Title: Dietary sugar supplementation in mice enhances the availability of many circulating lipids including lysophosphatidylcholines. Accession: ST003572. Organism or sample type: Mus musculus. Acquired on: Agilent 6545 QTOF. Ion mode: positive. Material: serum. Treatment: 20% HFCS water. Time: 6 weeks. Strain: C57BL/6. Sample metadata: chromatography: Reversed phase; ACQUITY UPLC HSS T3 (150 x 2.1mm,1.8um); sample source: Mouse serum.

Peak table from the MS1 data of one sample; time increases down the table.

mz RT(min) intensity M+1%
163.1 9.45 3.4e2 -
430.4 9.46 1.2e3 28
876.6 9.46 4.7e2 -
434.8 9.46 4.2e2 -
408.3 9.47 2.2e3 -
181.2 9.47 5.2e2 -
424.3 9.47 8.5e2 38
228.2 9.48 1.5e3 -
430.4 9.48 1.3e3 25
250.2 9.48 7.5e2 -
211.2 9.48 6.4e2 -
226.2 9.48 5.2e2 -
175.1 9.48 5.1e2 -
487.4 9.49 1.3e3 30
409.3 9.49 6.2e2 -
193.2 9.49 6.1e2 -
221.2 9.50 7.1e2 -
244.2 9.50 4.5e2 -
453.2 9.51 7.3e2 -
266.2 9.51 4.1e2 -
540.3 9.52 1.1e3 40
876.7 9.52 8.2e2 50
554.3 9.52 5.9e2 -
334.3 9.53 5.4e2 -
748.8 9.54 6.0e2 -
836.8 9.55 3.8e2 -
792.8 9.57 7.0e2 -
724.4 9.58 6.4e2 -
738.5 9.59 4.3e2 -
423.3 9.60 3.4e2 -
748.8 9.61 5.4e2 -
858.7 9.61 3.5e2 -
832.6 9.62 8.9e2 53
262.3 9.65 3.8e2 -
1012.7 9.66 3.7e2 -
502.5 9.67 3.3e2 -
214.9 9.67 3.4e2 -
554.3 9.74 4.7e2 -
848.5 9.74 4.0e2 -
448.4 9.75 7.2e2 -
